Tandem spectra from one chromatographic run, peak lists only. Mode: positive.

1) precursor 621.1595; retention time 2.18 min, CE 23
(578.1369,100)
(193.0495,51)
(621.1596,25)
(194.0528,16)
(149.0231,13)
(237.0757,12)
(577.1336,8)
(184.0731,5)
(238.0799,5)
(150.0264,5)

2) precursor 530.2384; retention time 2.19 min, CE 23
(498.9319,100)
(371.7576,47)
(410.4663,47)
(408.4156,45)
(267.2901,42)
(494.1655,41)
(118.0090,38)
(446.8517,37)
(189.9893,36)
(214.2487,36)
(202.0889,28)

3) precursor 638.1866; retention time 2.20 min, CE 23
(623.1656,100)
(92.1279,10)
(152.1227,9)
(349.3663,9)
(236.2487,9)
(241.1633,9)
(233.7631,8)

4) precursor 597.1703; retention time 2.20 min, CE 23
(580.1426,100)
(579.1379,9)
(523.9080,5)

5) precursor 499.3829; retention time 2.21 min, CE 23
(59.0492,100)
(117.0909,71)
(117.8594,61)
(452.6591,56)
(92.9673,54)
(273.7055,50)
(308.9320,50)
(318.8094,47)

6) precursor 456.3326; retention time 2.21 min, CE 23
(112.1322,100)
(317.6811,96)
(117.0371,94)
(81.9449,92)
(241.0087,90)
(248.9370,85)

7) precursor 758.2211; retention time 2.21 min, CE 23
(299.0617,100)
(503.1069,52)
(429.0884,49)
(355.0700,41)
(359.0279,36)
(415.0362,36)
(281.0507,28)
(239.0949,19)
(221.0844,14)
(167.0555,12)
(225.0434,10)
(341.0179,8)
(149.0445,7)
(295.1040,5)
(758.2232,4)

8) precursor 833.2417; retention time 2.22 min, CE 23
(355.0692,100)
(599.1185,95)
(357.0695,75)
(299.0620,46)
(356.0719,42)
(301.0595,39)
(359.0289,31)
(600.1194,28)
(281.0507,27)
(310.0493,25)
(768.1508,21)
(548.6364,19)

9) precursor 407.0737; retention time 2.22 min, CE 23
(407.0735,100)
(332.9570,1)

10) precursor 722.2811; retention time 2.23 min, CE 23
(600.1189,100)
(102.1278,55)
(202.0885,41)
(554.0294,35)
(548.5039,33)
(150.0144,32)
(563.9904,31)
(135.1171,31)
(274.0342,30)
(317.1422,29)
(98.0399,27)
(242.9358,27)
(316.1437,26)
(307.9051,26)

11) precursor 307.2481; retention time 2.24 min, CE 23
(292.9998,100)
(275.3370,29)
(161.9577,29)
(230.2427,22)
(85.1210,22)

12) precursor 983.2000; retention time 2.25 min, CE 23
(599.1160,100)
(407.0740,20)
(600.1203,11)
(349.1244,10)
(724.2556,6)
(553.5380,6)
(621.3959,6)
(462.8980,6)
(281.0818,6)

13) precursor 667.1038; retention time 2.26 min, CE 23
(599.1155,100)
(90.9765,26)
(399.1929,12)
(76.9340,10)
(480.4504,10)
(173.1509,10)
(418.0294,10)
(255.8422,9)
(182.7878,9)
(259.8446,9)
(345.1468,9)
(178.8355,8)

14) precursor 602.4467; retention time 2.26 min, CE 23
(103.0752,100)
(161.1169,61)
(219.1597,47)
(95.1319,36)
(505.2536,34)
(502.0529,34)
(258.2168,33)
(85.9836,31)
(101.9906,30)
(332.3277,30)

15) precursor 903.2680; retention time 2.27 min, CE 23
(202.0777,100)
(599.1133,73)
(203.0820,36)
(327.1418,24)
(600.1183,22)
(898.8344,16)
(467.3791,15)
(211.0614,13)
(740.1082,13)
(344.8270,13)
(254.7390,13)
(117.9838,13)
(703.0277,13)
(463.6898,12)
(177.0744,12)
(402.8731,12)

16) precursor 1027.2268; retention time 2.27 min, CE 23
(599.1165,100)
(451.0998,42)
(600.1207,32)
(203.0854,10)
(745.8082,8)
(551.6946,7)
(658.1088,7)

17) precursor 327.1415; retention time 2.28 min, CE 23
(327.1414,100)
(271.0788,1)

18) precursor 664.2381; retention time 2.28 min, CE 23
(577.1332,100)
(621.1593,86)
(252.0144,47)
(193.0506,43)
(86.9399,40)
(452.4671,39)
(188.1400,36)

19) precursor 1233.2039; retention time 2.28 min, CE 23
(599.1156,100)
(600.1160,22)
(237.0754,7)
(429.1193,5)
(657.0747,4)
(621.1630,4)
(386.8467,4)

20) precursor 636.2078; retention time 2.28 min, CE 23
(437.1987,100)
(290.3617,87)
(248.9496,78)
(512.1990,78)
(228.9282,73)
(461.3154,72)
(91.9537,71)

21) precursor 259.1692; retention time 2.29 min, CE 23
(259.1692,100)
(203.1066,5)

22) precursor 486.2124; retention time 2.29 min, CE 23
(338.1258,100)
(425.9517,97)
(339.1319,96)
(219.8119,96)
(229.1473,92)
(383.3086,90)
(383.9357,90)
(204.1876,89)
(357.1416,85)
(80.0051,83)
(230.1367,82)
(389.3519,81)
(162.0217,79)

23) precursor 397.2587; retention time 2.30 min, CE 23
(285.1335,100)
(323.1869,95)
(151.8214,94)
(212.0591,82)
(60.9818,79)
(218.0080,77)
(114.9652,72)

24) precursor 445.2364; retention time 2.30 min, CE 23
(445.2366,100)
(359.0273,1)

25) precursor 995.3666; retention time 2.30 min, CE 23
(599.1151,100)
(600.1182,31)
(577.1349,21)
(350.8939,18)
(961.2180,17)
(385.0920,17)
(419.2379,15)
(407.3079,12)
(769.1763,12)
(136.0046,11)
(619.6034,11)
(168.0300,11)
(628.6331,11)
(976.1840,10)
(606.1512,10)
(446.3121,10)
(334.0032,10)
(246.7654,10)

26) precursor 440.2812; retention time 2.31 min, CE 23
(311.1297,100)
(440.2816,13)

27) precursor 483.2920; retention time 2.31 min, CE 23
(337.1264,100)
(355.1369,74)
(59.0493,9)
(219.1749,7)
(149.0598,7)
(354.1403,5)
(205.1218,4)

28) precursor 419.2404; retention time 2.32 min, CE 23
(419.2399,100)

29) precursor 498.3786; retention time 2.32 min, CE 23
(337.1275,100)
(351.1424,86)
(498.3801,81)
(449.6772,72)
(115.0756,70)
(159.8337,70)
(68.9179,68)
(78.9480,68)
(112.0941,67)
(93.9873,58)

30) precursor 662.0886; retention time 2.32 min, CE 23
(662.0893,100)
(103.0754,2)
(634.0930,1)
(185.0954,1)
(111.8750,1)
(302.8257,1)
(398.1537,1)
(461.9436,1)
(474.0206,1)
(109.0087,1)
(99.9430,1)

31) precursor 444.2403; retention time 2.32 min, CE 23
(444.2404,100)
(274.1766,1)
(330.1385,1)
(128.0359,1)
(370.7587,1)
(362.2449,1)
(130.0478,1)

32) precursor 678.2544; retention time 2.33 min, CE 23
(203.0851,100)
(102.1277,28)
(238.2190,18)
(88.9737,17)
(249.9683,17)

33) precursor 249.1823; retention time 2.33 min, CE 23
(249.1827,100)
(137.1320,1)
(135.0216,1)
(92.0562,1)
(184.1289,1)

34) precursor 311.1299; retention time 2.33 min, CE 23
(107.0490,100)
(311.1292,43)
(149.0596,18)
(237.1122,5)

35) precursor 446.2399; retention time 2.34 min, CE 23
(446.2402,100)
(429.1180,3)
(56.9959,1)
(429.2801,1)
(234.9421,1)
(287.7929,1)
(70.0394,1)
(309.9321,1)

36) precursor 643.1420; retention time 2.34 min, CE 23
(643.1414,100)

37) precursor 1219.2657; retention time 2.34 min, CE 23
(599.1151,100)
(643.1416,75)
(600.1176,29)
(601.1243,6)
(644.1434,6)
(932.2258,5)
(425.2991,5)
(214.0749,5)
(155.1721,5)
(456.4496,5)
(159.1794,5)

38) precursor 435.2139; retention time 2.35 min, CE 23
(435.2112,100)
(117.0001,8)
(373.7367,7)
(59.0471,7)
(63.9333,7)
(401.6917,7)
(70.0002,7)
(303.8880,7)
(403.7229,7)
(80.0257,6)
(72.0580,6)
(50.0170,6)

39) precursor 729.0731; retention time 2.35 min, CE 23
(599.1158,100)

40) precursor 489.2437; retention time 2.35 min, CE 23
(489.2451,100)
(169.9573,1)
(311.9507,1)
(211.7644,1)
(219.7967,1)
(78.9357,1)

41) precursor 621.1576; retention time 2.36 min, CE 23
(621.1594,100)
(577.1337,14)
(193.0495,8)
(149.0232,3)
(237.0758,2)

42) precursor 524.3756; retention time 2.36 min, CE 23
(189.0880,100)
(431.6618,91)
(462.3379,82)
(335.3703,82)

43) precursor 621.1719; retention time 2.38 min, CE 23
(577.1336,100)
(193.0495,62)
(237.0757,16)
(149.0233,15)

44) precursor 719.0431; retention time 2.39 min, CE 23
(599.1156,100)
(142.9388,5)

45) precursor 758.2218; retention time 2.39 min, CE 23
(299.0617,100)
(429.0893,63)
(503.1069,53)
(415.0366,44)
(355.0700,34)
(281.0512,30)
(359.0285,29)
(239.0942,18)
(221.0850,13)
(225.0435,9)
(758.2225,8)
(341.0186,8)
(149.0453,7)
(167.0556,7)
(295.1046,5)
(475.0039,4)

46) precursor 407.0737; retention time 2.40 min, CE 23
(407.0737,100)
(202.0658,1)

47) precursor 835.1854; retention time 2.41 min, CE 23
(835.1838,100)
(599.1155,4)
(258.8352,2)
(356.0710,2)
(357.0682,1)
(202.0655,1)
(228.9033,1)

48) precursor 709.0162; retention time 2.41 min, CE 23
(599.1159,100)
(709.0169,32)
(651.0589,14)

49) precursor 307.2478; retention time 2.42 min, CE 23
(292.9985,100)
(263.1395,58)
(64.9514,49)
(292.7233,48)
(202.1719,48)

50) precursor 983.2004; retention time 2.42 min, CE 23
(599.1151,100)
(407.0723,27)
(600.1205,13)

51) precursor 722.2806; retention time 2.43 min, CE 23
(600.1190,100)
(599.1142,26)
(102.1278,22)
(300.2343,15)
(281.9737,14)
(76.0639,13)
(156.8576,13)

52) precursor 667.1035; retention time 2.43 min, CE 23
(599.1145,100)
(90.9768,23)
(184.0730,7)
(623.1660,7)
(277.7832,7)
(512.5667,6)
(224.0215,6)
(219.9943,6)
(285.9628,5)

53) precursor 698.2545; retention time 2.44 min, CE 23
(369.1216,100)
(239.0954,92)
(221.0844,77)
(295.1031,73)
(299.0611,65)
(225.0433,50)
(501.1754,35)
(278.8224,33)
(184.9814,32)
(148.9591,32)
(83.0207,30)
(76.0001,29)
(112.8531,28)

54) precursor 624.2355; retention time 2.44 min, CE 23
(295.1024,100)
(580.1429,88)
(369.1200,44)
(356.9014,44)
(324.7587,40)
(580.8293,38)
(286.1109,38)
(358.2108,36)

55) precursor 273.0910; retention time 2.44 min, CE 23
(273.0910,100)
(273.1848,4)
(273.1481,2)
(273.2208,1)

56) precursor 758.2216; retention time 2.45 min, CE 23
(299.0618,100)
(431.0866,58)
(300.0629,53)
(703.0991,52)
(221.0849,44)
(743.1270,44)
(599.1146,43)
(416.0368,39)
(430.0905,38)
(355.0704,37)
(361.0269,37)
(615.0793,37)
(281.0517,36)
(504.1086,36)
(301.0596,36)
(417.0347,35)
(415.0368,33)
(167.0557,32)
(359.0267,32)
(247.7223,23)

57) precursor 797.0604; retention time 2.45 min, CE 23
(599.1163,100)
(220.9346,47)
(90.9768,14)
(600.1223,14)
(247.9717,9)
(604.9641,9)
(369.3177,9)
(508.7513,9)
(564.5927,9)
(245.0571,8)
(143.9206,8)
(101.8500,8)
(103.0349,8)

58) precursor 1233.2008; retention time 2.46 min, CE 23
(599.1154,100)
(600.1193,25)
(657.0724,5)
(237.0754,5)
(1198.2926,5)

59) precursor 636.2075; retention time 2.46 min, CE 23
(522.7701,100)
(123.0919,98)
(192.1075,92)

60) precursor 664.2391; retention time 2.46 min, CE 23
(577.1328,100)
(184.0735,93)
(347.3201,62)
(509.5507,60)
(151.1306,58)
(278.3338,58)
(197.2291,54)
(232.2941,53)

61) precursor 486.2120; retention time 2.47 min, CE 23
(339.1293,100)
(452.8960,57)
(401.2783,56)
(421.9611,56)
(301.3390,50)
(215.0921,48)
(120.9935,45)
(92.9032,44)

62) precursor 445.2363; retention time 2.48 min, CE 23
(445.2365,100)
(359.0272,1)

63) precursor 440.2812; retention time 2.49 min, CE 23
(311.1296,100)
(440.2816,13)

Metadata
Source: Homo sapiens
Mass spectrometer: Thermo Orbitrap Exploris 240
Study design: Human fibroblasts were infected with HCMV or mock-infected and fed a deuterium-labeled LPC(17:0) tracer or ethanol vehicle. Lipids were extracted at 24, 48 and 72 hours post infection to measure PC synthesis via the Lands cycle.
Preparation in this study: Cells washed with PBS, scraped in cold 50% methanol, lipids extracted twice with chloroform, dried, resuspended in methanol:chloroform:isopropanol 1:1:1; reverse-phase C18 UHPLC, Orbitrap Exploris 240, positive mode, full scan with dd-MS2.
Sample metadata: time: 24 hours post infection; treatment: mock infection; material: cultured fibroblast cells; strain: HFF-hTERT fibroblasts
Dataset: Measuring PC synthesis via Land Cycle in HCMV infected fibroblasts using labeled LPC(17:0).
